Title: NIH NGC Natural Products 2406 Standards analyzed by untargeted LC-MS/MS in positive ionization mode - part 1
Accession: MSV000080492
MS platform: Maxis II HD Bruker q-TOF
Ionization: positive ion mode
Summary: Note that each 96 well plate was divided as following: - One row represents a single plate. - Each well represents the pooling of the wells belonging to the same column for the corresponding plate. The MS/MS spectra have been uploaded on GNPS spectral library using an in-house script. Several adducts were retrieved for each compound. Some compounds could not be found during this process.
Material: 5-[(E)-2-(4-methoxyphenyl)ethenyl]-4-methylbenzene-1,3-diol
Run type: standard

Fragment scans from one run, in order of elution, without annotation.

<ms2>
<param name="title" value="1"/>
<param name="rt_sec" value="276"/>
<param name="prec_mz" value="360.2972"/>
<mz>79.0220 282.2778 265.2538 109.1007 283.2812 114.0935 151.1450 83.0530 177.1651 145.1628 167.1502 83.0895 247.2337 81.0075 84.0845 77.9254 240.2650 105.0422 80.0254 111.0764 107.0937 212.2024 139.1104 100.0725 240.2303 223.2229 198.1879 206.2031</mz>
<intensity>100 42 25 11 11 10 9 8 8 6 6 6 6 5 5 5 5 5 4 4 4 4 4 4 4 4 4 4</intensity>
</ms2>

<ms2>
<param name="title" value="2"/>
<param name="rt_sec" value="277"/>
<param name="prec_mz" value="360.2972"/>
<mz>79.0218 282.2770 283.2817 83.0872 149.1357 121.1022 283.2329 127.1137 248.2461 97.1017 86.0986 163.1399 153.1253 167.1430 226.2124 266.2594 95.0906 226.2392 156.1330 180.0326 247.2234 128.1061 238.2577 125.0974 140.1444 221.2254 281.9032</mz>
<intensity>100 69 27 14 13 13 13 10 10 10 9 9 9 8 8 8 8 8 8 7 7 7 7 7 6 6 5</intensity>
</ms2>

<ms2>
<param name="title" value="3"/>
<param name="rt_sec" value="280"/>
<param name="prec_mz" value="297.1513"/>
<mz>107.0486 163.0385 119.0494 91.0556 204.0528 76.9770 131.0497 79.0565 190.0585 105.0461 93.0710 77.0418 262.1108</mz>
<intensity>100 98 27 19 8 8 7 7 6 6 6 5 4</intensity>
</ms2>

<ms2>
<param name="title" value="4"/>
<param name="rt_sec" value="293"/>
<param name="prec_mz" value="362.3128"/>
<mz>284.2943 79.0220 285.2955 284.2552 88.0737 280.8713 102.0906 229.8957 153.9570 245.8855</mz>
<intensity>100 38 14 7 4 3 3 3 2 2</intensity>
</ms2>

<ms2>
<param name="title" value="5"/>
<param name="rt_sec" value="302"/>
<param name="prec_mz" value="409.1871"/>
<mz>172.1174 204.0860 116.0533 205.0908 128.1438 173.1183 162.0385 89.0400 196.1247 222.1076 71.9936 88.0246 117.0567 217.9948 280.2370</mz>
<intensity>100 55 49 9 5 5 4 4 3 3 3 2 2 2 2</intensity>
</ms2>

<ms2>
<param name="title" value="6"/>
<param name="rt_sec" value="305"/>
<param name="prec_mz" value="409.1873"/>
<mz>172.1161 116.0551 117.0519 204.0876 173.1166 152.9522 81.0692 128.1416 227.2139 162.0383 368.3236 148.0211 310.3198 269.1361 205.0855 72.0767 391.3180 122.9230</mz>
<intensity>100 88 28 28 26 14 12 12 11 10 10 9 9 7 7 6 5 4</intensity>
</ms2>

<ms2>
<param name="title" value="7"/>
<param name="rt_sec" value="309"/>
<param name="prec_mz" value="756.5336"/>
<mz>657.4344 675.4443 756.5228 125.0973 153.0920 149.0966 658.4405 123.0797 265.1812 171.1012 461.3269 321.2055 207.1366 107.0878 167.1075 109.1020 263.1665 109.0670 676.4532 197.1176 676.4904 707.4688 247.1658 135.0805 135.1161 303.1875 119.0844 349.2326</mz>
<intensity>100 98 93 74 73 61 35 28 24 23 23 21 19 16 16 16 15 15 14 14 13 13 12 11 11 10 9 9</intensity>
</ms2>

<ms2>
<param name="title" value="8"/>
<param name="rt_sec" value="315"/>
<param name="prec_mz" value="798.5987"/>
<mz>149.0239 150.0264 167.0338 391.2868 201.1617 184.0721 392.2854 168.0287 279.1596</mz>
<intensity>100 13 12 9 4 3 3 2 2</intensity>
</ms2>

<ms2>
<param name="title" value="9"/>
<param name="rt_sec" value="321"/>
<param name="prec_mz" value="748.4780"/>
<mz>748.4722 729.4593 730.4612 501.3279 703.4676 237.1128 502.3248 697.4368 704.4578 698.4387 653.4374 715.4338 475.2926 731.4613 193.0841 296.1497 527.3359 109.1025 685.4403 671.4395 86.0953 484.3128 686.4610 502.2193 687.4725 103.0556 741.9893 673.4356</mz>
<intensity>100 14 9 8 7 5 4 3 3 3 2 2 2 2 2 2 2 1 1 1 1 1 1 1 1 1 1 1</intensity>
</ms2>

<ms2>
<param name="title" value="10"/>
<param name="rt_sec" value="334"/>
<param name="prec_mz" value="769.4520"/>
<mz>382.2401 201.1635 178.0864 769.4529 138.0553 145.1015 229.1947 199.1476 354.2470 105.0701 383.2366 325.1845 326.1791 192.1000 161.1328 152.0356 539.2488 202.1659 751.4332 107.0842 119.0871 144.0666 133.1024 725.4070 343.2005 307.1720 230.1937 109.1017</mz>
<intensity>100 89 51 33 30 29 22 22 22 21 20 19 17 17 17 16 15 15 15 14 13 13 12 12 12 11 11 11</intensity>
</ms2>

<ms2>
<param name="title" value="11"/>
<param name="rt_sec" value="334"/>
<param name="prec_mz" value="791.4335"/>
<mz>791.4272 347.1656 748.4108 404.2177 591.2635 747.4108 412.1564 174.0032 535.1935 773.4557 579.2270 131.0858 344.0117 592.2155 466.2451 321.1885 131.0681 710.1925 350.1884 452.1230 230.0758 531.2036 391.1911 425.3640 71.0859 605.3287 687.9952 693.2835</mz>
<intensity>100 15 10 9 6 6 5 5 5 5 4 4 4 4 4 4 4 4 3 3 3 3 3 3 3 3 3 3</intensity>
</ms2>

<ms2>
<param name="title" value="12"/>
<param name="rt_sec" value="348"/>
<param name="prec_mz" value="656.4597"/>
<mz>656.4539 282.3169 283.3199 83.0507 574.4155 298.3122 322.3152 556.4050 512.4130 131.0860 144.0662 352.3610 280.2980 100.0729 121.0646 101.0614 433.2065 173.1010 432.1997 389.1054 528.4080 402.3407 119.0880 281.3009 325.1786 538.4002 105.0707 469.4597</mz>
<intensity>100 20 4 4 4 3 3 2 2 2 2 2 1 1 1 1 1 1 1 1 1 1 1 1 1 1 1 1</intensity>
</ms2>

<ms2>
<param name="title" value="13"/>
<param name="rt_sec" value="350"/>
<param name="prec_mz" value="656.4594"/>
<mz>656.4536 282.3166 83.0505 283.3202 432.1992 298.3144 144.0644 143.0872 280.3016 368.3110 574.4022 352.3552 556.3972 133.1024 374.3292 557.4137 322.3117 136.0752 528.4012 512.3923 135.1100 281.3034 81.0710 402.3315 350.3411 538.3992 97.0303 324.3432</mz>
<intensity>100 22 12 5 4 3 3 3 3 2 2 2 2 1 1 1 1 1 1 1 1 1 1 1 1 1 1 1</intensity>
</ms2>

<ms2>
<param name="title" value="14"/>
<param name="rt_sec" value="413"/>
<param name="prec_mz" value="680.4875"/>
<mz>663.4543 495.2692 551.3317 607.3940 439.2012 496.2663 383.1418 664.4666 327.0750 608.3974 552.3309 384.1541 440.2067 307.1180 149.1381 551.2768 665.4635 147.1167 497.2773 274.2038 363.1762 172.1053 609.4173 133.0858 441.1772 252.0473 374.1389 663.2581</mz>
<intensity>100 83 82 67 64 39 34 27 26 23 22 11 10 9 9 8 7 7 7 5 5 5 5 5 5 4 4 4</intensity>
</ms2>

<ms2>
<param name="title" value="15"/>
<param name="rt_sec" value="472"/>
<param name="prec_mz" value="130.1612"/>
<mz>118.9658 116.9712 100.9916 120.9618 117.9661 122.9900 95.9491 82.9826 98.9511 102.9699 98.0036 78.9907 71.9317 91.9832 102.0006 113.9600 90.9474 78.0138 85.9483 93.9525 126.9548 130.1596 100.9560</mz>
<intensity>100 95 27 20 19 18 15 15 15 13 13 12 11 11 11 10 10 9 9 8 8 7 5</intensity>
</ms2>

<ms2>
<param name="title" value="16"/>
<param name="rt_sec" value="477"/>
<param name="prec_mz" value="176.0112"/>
<mz>95.0099 104.0149 86.0050 116.0062 125.0114 146.0089 76.9998 96.0067 107.0008 86.9901 105.0143 77.9905 117.0026 109.9897 137.0017 94.9238 102.9530</mz>
<intensity>100 43 35 21 14 10 8 7 6 6 5 5 3 3 3 2 2</intensity>
</ms2>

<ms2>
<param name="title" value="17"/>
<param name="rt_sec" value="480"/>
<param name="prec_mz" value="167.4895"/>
<mz>101.9980 100.0024 108.0159 138.0171 111.0084 134.9574 109.0058 102.9945 159.2072 121.9858 150.9369 101.0057 119.9708 153.9586 155.0328 119.9183 92.9920 158.9390 117.9328 138.9075 94.9415 138.9874 106.9785 70.0030 120.9796 155.9544 154.9241 130.9641</mz>
<intensity>100 40 37 21 19 19 15 14 12 12 11 10 10 10 10 9 9 8 8 8 8 7 7 7 7 7 6 6</intensity>
</ms2>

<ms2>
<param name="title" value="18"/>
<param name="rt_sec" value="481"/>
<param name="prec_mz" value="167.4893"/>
<mz>102.0008 100.0026 120.9821 101.0009 109.0071 92.9914 137.9107 124.9897 100.9083 154.9489 83.9804 152.9326 110.0134 157.9494 138.0203 102.9732 155.9545 165.9528 139.0165 137.0164 90.9953 134.9191 137.9423 140.9805 79.0206 160.9231 115.9412 84.9611</mz>
<intensity>100 78 25 24 22 16 15 13 13 12 12 11 11 11 11 10 10 10 10 9 9 9 8 8 8 7 7 7</intensity>
</ms2>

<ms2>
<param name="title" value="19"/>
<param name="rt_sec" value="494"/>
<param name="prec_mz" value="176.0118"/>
<mz>95.0095 86.0056 104.0142 116.0073 146.0071 76.9999 125.0115 108.0098 108.9994 129.0505 99.0084 105.0163 109.0236 116.1569 95.9998 100.9849 74.9791 129.0146 72.9915 69.9784 77.9879 86.9905 145.9198 116.9986</mz>
<intensity>100 41 35 19 14 13 12 9 7 5 4 4 4 4 4 4 4 4 3 3 3 3 2 2</intensity>
</ms2>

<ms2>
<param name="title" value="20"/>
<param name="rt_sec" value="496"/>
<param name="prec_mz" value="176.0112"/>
<mz>95.0096 104.0149 116.0041 125.0085 86.0051 146.0090 97.0002 95.9982 102.9028 109.9867 86.9951 120.9264 101.1191 147.0088 76.9986 86.0925 116.1346</mz>
<intensity>100 49 40 19 18 9 6 5 5 4 4 4 4 4 3 3 2</intensity>
</ms2>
